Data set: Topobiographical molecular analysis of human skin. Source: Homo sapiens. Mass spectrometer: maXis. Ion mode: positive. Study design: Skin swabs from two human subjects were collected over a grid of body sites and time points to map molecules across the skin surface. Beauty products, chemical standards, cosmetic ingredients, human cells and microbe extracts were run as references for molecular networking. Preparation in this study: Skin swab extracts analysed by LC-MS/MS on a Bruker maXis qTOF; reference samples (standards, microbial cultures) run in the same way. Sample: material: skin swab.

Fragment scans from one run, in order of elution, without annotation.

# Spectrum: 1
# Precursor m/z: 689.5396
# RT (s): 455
• 687.549|53
• 687.479|24
• 686.538|100
• 686.483|28
• 668.502|22
• 480.371|22
• 477.318|23
• 377.234|30
• 375.965|22
• 365.139|23
• 339.168|25
• 290.168|23
• 221.139|25
• 195.148|25
• 164.107|24
• 151.078|23
• 133.085|75
• 131.071|21

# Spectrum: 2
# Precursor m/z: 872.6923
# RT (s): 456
• 857.612|8
• 855.598|19
• 806.926|6
• 805.611|5
• 447.287|6
• 377.204|5
• 324.239|6
• 310.280|17
• 309.279|100
• 309.180|5
• 216.136|5
• 189.088|5
• 159.140|5
• 135.033|5
• 133.087|6
• 121.104|7
• 106.074|5
• 95.086|5

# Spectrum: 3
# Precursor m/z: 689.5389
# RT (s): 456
• 687.952|16
• 687.548|61
• 686.543|100
• 682.303|13
• 674.876|15
• 669.453|13
• 546.332|13
• 365.139|19
• 347.163|13
• 337.106|21
• 253.093|13
• 177.110|30
• 175.096|13
• 144.075|15
• 133.084|23
• 124.083|13
• 117.101|18
• 117.086|13

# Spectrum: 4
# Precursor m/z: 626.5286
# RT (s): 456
• 624.518|5
• 624.415|6
• 611.468|6
• 610.456|9
• 609.454|31
• 464.308|5
• 358.268|5
• 313.183|6
• 309.271|6
• 284.267|33
• 283.263|100
• 255.220|6
• 221.022|5
• 215.147|5
• 169.137|6
• 142.089|5
• 135.082|5
• 95.088|5

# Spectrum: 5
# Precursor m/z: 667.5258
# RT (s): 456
• 665.467|67
• 659.467|59
• 658.968|61
• 494.794|43
• 377.215|55
• 366.135|42
• 365.136|80
• 337.113|58
• 333.187|51
• 328.967|42
• 325.197|65
• 283.260|88
• 265.158|43
• 177.110|48
• 146.098|45
• 144.076|84
• 134.087|43
• 133.088|100

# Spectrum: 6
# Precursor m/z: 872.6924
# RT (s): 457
• 856.609|9
• 855.600|14
• 853.615|4
• 675.739|4
• 354.310|6
• 353.299|4
• 311.291|9
• 310.282|35
• 309.280|100
• 177.113|5
• 175.091|4
• 133.084|8
• 121.102|8

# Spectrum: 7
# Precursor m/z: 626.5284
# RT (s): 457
• 624.410|12
• 624.358|12
• 610.468|24
• 609.455|31
• 546.392|14
• 545.401|34
• 461.822|10
• 284.267|25
• 283.263|100
• 280.936|8
• 199.120|17
• 177.168|8
• 177.110|8
• 167.113|9
• 166.086|10
• 163.074|8
• 143.112|8
• 98.109|9

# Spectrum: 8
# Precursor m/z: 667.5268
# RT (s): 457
• 665.475|40
• 657.460|21
• 545.412|21
• 523.321|21
• 427.360|21
• 425.250|24
• 391.256|21
• 378.209|21
• 365.137|100
• 353.072|21
• 338.106|27
• 325.202|69
• 251.054|26
• 234.154|24
• 177.115|38
• 165.128|21
• 144.075|21
• 133.087|42

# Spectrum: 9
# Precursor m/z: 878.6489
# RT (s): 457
• 876.600|31
• 875.624|25
• 875.576|25
• 874.648|23
• 628.110|18
• 626.850|18
• 617.492|16
• 595.337|17
• 366.143|30
• 365.137|100
• 353.276|16
• 334.024|17
• 327.027|16
• 310.281|28
• 285.100|20
• 261.181|17
• 189.085|16
• 109.102|30

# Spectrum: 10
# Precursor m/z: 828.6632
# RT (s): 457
• 812.585|10
• 811.582|8
• 310.280|16
• 309.278|100
• 133.086|6

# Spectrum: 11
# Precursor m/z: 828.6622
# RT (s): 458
• 812.585|9
• 811.576|29
• 353.220|5
• 335.295|5
• 310.282|33
• 309.279|100
• 231.197|6
• 173.153|7
• 133.087|6

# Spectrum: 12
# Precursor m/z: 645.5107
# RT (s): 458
• 643.513|73
• 643.453|44
• 642.512|100
• 636.949|44
• 625.434|84
• 608.417|23
• 607.425|40
• 568.453|25
• 567.447|27
• 527.381|38
• 419.228|31
• 377.210|22
• 365.132|49
• 335.210|25
• 333.180|23
• 315.121|31
• 311.168|26
• 133.085|45

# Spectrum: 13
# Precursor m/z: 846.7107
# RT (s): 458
• 684.595|24
• 593.480|26
• 569.444|38
• 551.432|45
• 539.434|26
• 463.360|24
• 337.104|34
• 332.224|35
• 331.215|49
• 313.205|39
• 295.192|27
• 231.197|60
• 191.086|24
• 184.073|23
• 175.135|30
• 173.155|100
• 139.081|23
• 115.114|38

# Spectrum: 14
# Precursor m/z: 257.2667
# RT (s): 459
• 237.219|55
• 187.167|78
• 177.162|61
• 173.157|57
• 163.154|66
• 163.074|100
• 159.137|40
• 153.126|94
• 149.132|71
• 139.110|72
• 135.115|48
• 131.105|40
• 125.097|52
• 121.101|54
• 117.093|37
• 109.102|46
• 103.075|44
• 97.064|64

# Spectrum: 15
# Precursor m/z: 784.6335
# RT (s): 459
• 769.559|5
• 768.553|10
• 767.553|13
• 353.211|4
• 310.281|27
• 309.279|100
• 177.108|4
• 125.132|4
• 109.103|4

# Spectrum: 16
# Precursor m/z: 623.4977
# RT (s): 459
• 621.398|17
• 621.332|13
• 615.953|13
• 615.443|14
• 614.931|21
• 546.405|30
• 545.399|100
• 541.454|11
• 540.446|13
• 386.225|11
• 337.105|23
• 313.274|11
• 221.142|16
• 187.146|13
• 137.132|11
• 133.087|34
• 111.071|12
• 102.071|11

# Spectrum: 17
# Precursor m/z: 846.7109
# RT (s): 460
• 843.471|25
• 830.645|22
• 829.623|100
• 808.016|26
• 719.481|21
• 555.314|21
• 484.276|20
• 337.114|33
• 314.206|22
• 309.215|21
• 296.204|22
• 290.269|22
• 283.173|23
• 231.194|42
• 175.136|28
• 174.151|25
• 173.154|82
• 159.080|22

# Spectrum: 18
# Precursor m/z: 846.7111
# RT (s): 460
• 829.625|26
• 599.678|12
• 447.195|12
• 406.317|14
• 365.128|16
• 349.226|17
• 347.279|13
• 310.231|11
• 289.240|31
• 232.193|17
• 231.196|51
• 225.057|12
• 215.167|11
• 174.157|21
• 173.155|100
• 116.119|13
• 115.111|20
• 106.035|12

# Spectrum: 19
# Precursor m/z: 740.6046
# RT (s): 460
• 737.394|6
• 724.528|7
• 723.527|19
• 311.286|5
• 310.282|23
• 309.279|100
• 133.104|5

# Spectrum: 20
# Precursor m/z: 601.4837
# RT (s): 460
• 599.482|29
• 599.436|27
• 598.483|61
• 595.403|29
• 593.926|45
• 593.424|71
• 592.931|100
• 454.036|27
• 384.373|29
• 365.135|86
• 298.178|28
• 261.110|53
• 227.069|28
• 177.110|48
• 151.096|28
• 146.092|32
• 133.086|52
• 131.074|28

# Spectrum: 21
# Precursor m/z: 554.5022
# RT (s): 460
• 548.905|9
• 539.439|16
• 538.442|49
• 537.991|12
• 537.436|100
• 428.269|9
• 344.320|14
• 343.318|17
• 327.207|28
• 299.295|19
• 295.691|9
• 239.144|12
• 225.046|9
• 221.138|21
• 177.111|15
• 173.158|11
• 139.152|9
• 133.085|12

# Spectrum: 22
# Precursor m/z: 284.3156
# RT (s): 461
• 282.277|100
• 243.243|70
• 236.121|57
• 219.997|76
• 181.157|54
• 178.999|59
• 149.132|62
• 135.112|65
• 124.892|57
• 120.037|73
• 117.088|78
• 107.043|59

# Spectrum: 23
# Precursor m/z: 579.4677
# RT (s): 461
• 573.882|16
• 573.398|36
• 572.426|26
• 571.916|40
• 571.418|84
• 570.914|100
• 569.310|18
• 519.307|32
• 507.286|18
• 476.541|16
• 458.789|23
• 338.103|18
• 244.153|15
• 221.143|15
• 177.111|24
• 175.096|20
• 133.085|25
• 102.067|16

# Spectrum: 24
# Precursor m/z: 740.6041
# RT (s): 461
• 737.393|15
• 737.277|12
• 724.530|19
• 723.528|33
• 482.925|9
• 441.361|11
• 429.274|10
• 337.113|9
• 333.171|8
• 311.284|9
• 310.279|28
• 309.279|100
• 177.110|8
• 141.090|8
• 133.088|9
• 121.105|9
• 105.126|8
• 97.103|10

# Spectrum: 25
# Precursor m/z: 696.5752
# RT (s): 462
• 681.497|9
• 680.498|12
• 679.501|17
• 381.112|8
• 353.306|5
• 311.275|4
• 310.282|32
• 309.279|100
• 221.138|4
• 201.015|5
• 161.136|4
• 141.046|4
• 133.087|4

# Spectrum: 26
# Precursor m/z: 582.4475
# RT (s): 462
• 580.937|25
• 580.429|67
• 579.929|100
• 579.426|99
• 573.891|25
• 573.389|17
• 571.921|26
• 571.418|29
• 570.916|22
• 469.962|10
• 419.224|12
• 338.106|13
• 297.900|10
• 177.112|15
• 172.996|10
• 157.093|10
• 133.086|20
• 102.071|10

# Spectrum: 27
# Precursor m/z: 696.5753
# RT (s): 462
• 681.502|8
• 680.500|14
• 679.499|31
• 441.358|5
• 397.242|5
• 338.104|5
• 337.101|5
• 310.283|15
• 309.279|100
• 177.115|7

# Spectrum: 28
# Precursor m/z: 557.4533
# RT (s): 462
• 555.383|20
• 554.456|18
• 551.883|32
• 551.383|47
• 549.900|51
• 549.399|55
• 548.901|100
• 540.394|19
• 372.108|23
• 359.168|16
• 355.080|16
• 333.195|17
• 314.278|21
• 256.247|17
• 225.044|20
• 221.131|23
• 133.088|36
• 115.083|14

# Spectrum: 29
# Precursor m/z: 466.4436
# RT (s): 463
• 451.455|5
• 450.387|22
• 449.383|100
• 417.240|4
• 299.293|8
• 284.248|4
• 240.153|7
• 239.241|4
• 239.150|22
• 221.144|7
• 197.013|4
• 149.098|5
• 133.086|22
• 95.090|5

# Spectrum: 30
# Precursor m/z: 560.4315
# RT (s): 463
• 558.920|11
• 558.416|16
• 557.914|82
• 557.411|100
• 557.030|7
• 553.390|7
• 551.876|11
• 551.376|19
• 549.896|20
• 549.400|12
• 548.901|28
• 540.395|12
• 539.370|7
• 377.213|9
• 371.277|7
• 338.249|10
• 133.088|12
• 124.081|7

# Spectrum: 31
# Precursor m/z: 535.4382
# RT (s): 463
• 533.434|12
• 533.376|12
• 529.364|37
• 527.886|44
• 527.388|79
• 526.887|100
• 525.285|22
• 517.331|13
• 498.733|9
• 415.261|9
• 414.765|15
• 377.219|10
• 340.725|9
• 322.758|9
• 221.135|10
• 177.113|12
• 133.085|35
• 102.066|10

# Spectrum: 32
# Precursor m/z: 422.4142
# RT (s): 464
• 406.362|32
• 405.358|100
• 343.321|4
• 334.039|4
• 299.292|5
• 215.190|4
• 201.160|6
• 196.127|7
• 195.123|43
• 177.111|10
• 135.096|4
• 134.088|4
• 133.087|11

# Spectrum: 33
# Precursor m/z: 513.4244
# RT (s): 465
• 507.351|38
• 506.377|8
• 505.876|12
• 505.374|48
• 504.875|100
• 499.366|10
• 496.365|9
• 463.327|8
• 398.173|7
• 395.728|10
• 392.745|10
• 388.287|10
• 325.264|8
• 217.111|7
• 210.117|10
• 177.105|12
• 135.119|10
• 133.085|28

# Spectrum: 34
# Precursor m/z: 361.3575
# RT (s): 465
• 164.079|18
• 163.076|100
• 151.097|5
• 106.037|5
• 105.034|38

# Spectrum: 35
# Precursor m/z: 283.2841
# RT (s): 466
• 265.254|100
• 248.245|25
• 247.242|86
• 223.205|27
• 191.179|32
• 177.163|39
• 167.145|31
• 163.148|68
• 153.129|53
• 149.132|50
• 143.109|25
• 139.112|35
• 135.116|56
• 121.102|35
• 111.116|38
• 109.102|50
• 97.102|24
• 95.085|28

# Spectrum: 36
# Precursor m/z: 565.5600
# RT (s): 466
• 548.428|16
• 547.509|15
• 547.420|23
• 530.503|10
• 529.500|27
• 310.283|19
• 309.278|88
• 284.266|10
• 283.263|57
• 266.257|27
• 265.252|100
• 248.245|9
• 247.239|15
• 213.187|11
• 199.206|10
• 157.124|11
• 139.109|10
• 107.085|9

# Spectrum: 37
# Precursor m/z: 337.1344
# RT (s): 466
• 331.381|70
• 321.274|100
• 321.207|70
• 318.314|85
• 295.834|67
• 267.146|64
• 267.094|73
• 265.252|70
• 245.067|73
• 238.068|79
• 175.147|73
• 159.087|64
• 143.005|61
• 141.112|73
• 128.151|61
• 110.981|85
• 108.076|67
• 105.069|73

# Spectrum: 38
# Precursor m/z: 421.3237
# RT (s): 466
• 405.356|47
• 401.333|26
• 383.330|60
• 357.219|29
• 340.289|39
• 339.288|100
• 251.054|25
• 194.077|28
• 187.122|24
• 183.210|26
• 180.107|24
• 179.145|24
• 171.137|49
• 149.035|30
• 133.090|25
• 131.087|23
• 127.109|23
• 95.084|23

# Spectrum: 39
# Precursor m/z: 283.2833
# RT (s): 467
• 265.254|41
• 247.241|100
• 209.190|16
• 205.196|22
• 195.174|20
• 191.178|20
• 181.158|21
• 177.161|27
• 167.144|26
• 164.154|16
• 153.127|45
• 149.132|34
• 139.113|27
• 135.118|46
• 123.118|26
• 121.100|33
• 111.118|29
• 95.084|15

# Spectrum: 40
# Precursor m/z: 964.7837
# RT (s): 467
• 962.620|79
• 948.676|92
• 948.097|66
• 947.681|100
• 622.358|55
• 613.384|58
• 465.321|55
• 445.196|55
• 355.185|68
• 339.279|92
• 324.053|71
• 265.165|71
• 257.126|55
• 177.110|53
• 169.188|53
• 169.098|55
• 147.080|58
• 117.090|55

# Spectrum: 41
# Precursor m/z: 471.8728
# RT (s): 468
• 470.368|11
• 469.863|22
• 469.358|27
• 464.330|8
• 463.829|55
• 463.324|100
• 462.353|11
• 461.353|28
• 460.847|45
• 452.832|12
• 452.341|8
• 366.264|8
• 351.199|18
• 295.694|11
• 232.125|11
• 230.150|8
• 188.108|8
• 95.047|8

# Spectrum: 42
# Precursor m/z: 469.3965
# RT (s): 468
• 463.834|33
• 463.321|89
• 462.343|13
• 461.852|26
• 461.351|54
• 460.849|100
• 453.341|14
• 427.325|11
• 349.728|13
• 349.219|16
• 348.724|16
• 340.205|15
• 314.306|11
• 274.175|12
• 252.919|11
• 208.133|11
• 197.105|11
• 153.072|11

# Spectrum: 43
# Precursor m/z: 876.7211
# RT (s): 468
• 873.253|24
• 863.486|21
• 861.641|29
• 860.641|35
• 859.637|100
• 536.373|21
• 459.462|21
• 333.708|25
• 310.287|21
• 309.223|27
• 270.295|20
• 262.207|23
• 241.003|22
• 239.057|26
• 219.128|21
• 158.108|20
• 133.086|26
• 117.090|20

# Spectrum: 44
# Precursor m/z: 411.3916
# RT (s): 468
• 409.335|57
• 396.415|97
• 394.346|80
• 329.245|100
• 317.320|67
• 295.246|73
• 197.130|83
• 189.164|70
• 185.090|100
• 173.087|87
• 156.085|50
• 147.114|83
• 141.069|80
• 136.117|83
• 104.065|73

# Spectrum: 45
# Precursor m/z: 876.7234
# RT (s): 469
• 874.612|14
• 861.639|15
• 860.639|30
• 859.627|100
• 757.285|14
• 621.495|14
• 397.237|14
• 365.218|15
• 364.724|14
• 357.342|30
• 313.315|21
• 309.190|19
• 265.165|21
• 177.111|32
• 161.115|18
• 133.085|18
• 131.068|14
• 122.102|14

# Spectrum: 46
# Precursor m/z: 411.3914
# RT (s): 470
• 395.373|82
• 395.306|78
• 371.181|78
• 357.241|74
• 343.229|82
• 290.700|78
• 196.124|78
• 191.144|74
• 183.121|70
• 175.995|93
• 173.983|78
• 164.079|74
• 146.108|70
• 142.077|74
• 135.084|100
• 131.084|70
• 121.102|78
• 104.982|93

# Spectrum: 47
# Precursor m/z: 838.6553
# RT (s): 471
• 836.651|13
• 835.644|19
• 834.642|42
• 525.361|26
• 524.372|33
• 523.363|100
• 347.289|12
• 337.101|12
• 315.167|12
• 279.123|12
• 221.140|13
• 175.131|13
• 173.014|12
• 165.096|13
• 157.101|13
• 141.114|13
• 133.093|13
• 117.088|13

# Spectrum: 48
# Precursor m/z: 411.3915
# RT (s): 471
• 396.421|100
• 330.177|54
• 265.249|62
• 259.155|54
• 210.140|64
• 205.049|72
• 201.015|54
• 196.113|54
• 181.162|64
• 171.121|59
• 158.111|59
• 143.000|77
• 125.130|62
• 121.067|54
• 118.963|54
• 115.962|59
• 115.053|59
• 109.102|72

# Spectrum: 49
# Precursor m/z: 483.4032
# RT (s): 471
• 481.362|37
• 480.385|44
• 469.369|27
• 436.369|33
• 435.368|37
• 285.282|22
• 245.137|19
• 239.242|41
• 239.148|27
• 228.132|17
• 227.127|100
• 197.216|17
• 189.111|32
• 171.102|72
• 142.115|27
• 127.111|18
• 112.089|18
• 97.099|17

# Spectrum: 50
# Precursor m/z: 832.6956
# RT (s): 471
• 817.598|27
• 816.608|41
• 815.621|100
• 791.251|27
• 577.472|27
• 523.362|73
• 495.357|30
• 491.341|27
• 357.340|36
• 337.096|29
• 291.219|30
• 239.137|30
• 225.125|28
• 178.114|25
• 155.180|28
• 141.164|30
• 133.083|59
• 117.088|60

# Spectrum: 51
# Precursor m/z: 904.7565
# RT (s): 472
• 888.664|33
• 657.480|29
• 609.445|27
• 464.346|28
• 369.150|29
• 315.993|26
• 262.249|27
• 252.079|24
• 249.180|31
• 231.197|44
• 217.084|24
• 201.097|31
• 199.134|26
• 187.116|26
• 174.164|24
• 173.154|100
• 119.087|26
• 115.111|52

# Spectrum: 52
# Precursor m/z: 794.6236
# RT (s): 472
• 792.538|25
• 791.615|65
• 790.610|100
• 774.603|43
• 761.499|21
• 720.821|22
• 637.357|25
• 589.463|23
• 535.355|21
• 515.080|25
• 496.379|21
• 482.362|21
• 421.299|22
• 409.101|28
• 331.182|21
• 327.084|21
• 171.139|21
• 112.043|24

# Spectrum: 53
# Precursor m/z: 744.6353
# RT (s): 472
• 729.563|34
• 728.558|55
• 727.555|100
• 503.302|27
• 436.891|13
• 399.328|11
• 397.247|11
• 358.340|11
• 357.336|14
• 353.218|24
• 337.104|13
• 265.160|19
• 262.204|13
• 262.059|13
• 239.155|18
• 177.121|24
• 133.086|37
• 127.108|11

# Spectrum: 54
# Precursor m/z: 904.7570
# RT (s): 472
• 902.669|22
• 889.665|26
• 888.678|27
• 887.650|50
• 745.285|20
• 495.357|28
• 365.130|26
• 347.272|20
• 336.179|20
• 308.947|22
• 289.238|50
• 232.201|21
• 231.198|100
• 217.178|32
• 173.153|57
• 117.093|20
• 115.112|25
• 111.119|20

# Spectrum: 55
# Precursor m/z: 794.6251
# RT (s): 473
• 791.624|38
• 790.613|61
• 773.583|54
• 703.740|33
• 659.858|38
• 563.190|41
• 515.385|36
• 481.349|44
• 450.332|33
• 382.119|33
• 376.891|36
• 366.146|34
• 365.142|100
• 274.195|36
• 205.203|36
• 195.100|39
• 147.049|38
• 95.088|38

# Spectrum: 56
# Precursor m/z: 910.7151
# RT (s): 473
• 908.703|29
• 907.691|100
• 906.695|89
• 749.565|34
• 679.468|30
• 557.312|29
• 429.261|33
• 424.283|53
• 392.149|28
• 365.130|35
• 356.028|28
• 337.105|53
• 327.196|29
• 311.191|33
• 212.139|30
• 173.156|27
• 163.110|27
• 149.098|28

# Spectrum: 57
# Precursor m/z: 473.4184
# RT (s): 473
• 457.372|9
• 456.375|38
• 455.369|100
• 323.012|7
• 315.280|6
• 314.275|10
• 313.275|40
• 294.028|6
• 239.233|18
• 217.141|18
• 199.145|6
• 196.177|6
• 196.090|6
• 187.070|6
• 163.158|9
• 163.077|7
• 139.111|6
• 125.093|6

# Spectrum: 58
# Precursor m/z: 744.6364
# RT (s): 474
• 729.564|19
• 728.556|37
• 727.558|100
• 504.326|7
• 503.309|11
• 357.336|19
• 357.282|7
• 337.103|10
• 313.310|14
• 309.186|10
• 265.166|12
• 226.263|6
• 225.256|5
• 221.139|14
• 177.112|14
• 134.090|8
• 133.087|23
• 125.131|6

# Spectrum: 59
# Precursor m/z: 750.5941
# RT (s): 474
• 748.559|52
• 747.596|100
• 746.588|98
• 729.557|54
• 449.354|41
• 449.312|35
• 446.241|40
• 444.273|49
• 379.260|37
• 367.154|40
• 338.143|37
• 327.760|71
• 314.983|37
• 269.725|46
• 239.161|41
• 236.934|35
• 133.104|35
• 133.084|48

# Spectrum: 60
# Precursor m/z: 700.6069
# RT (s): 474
• 684.534|47
• 683.529|100
• 525.374|10
• 459.280|13
• 357.337|10
• 343.150|10
• 314.310|10
• 313.307|13
• 309.196|13
• 269.289|10
• 265.172|11
• 221.137|17
• 178.114|19
• 177.113|19
• 133.085|15
• 131.075|10
• 117.092|17
• 105.035|11
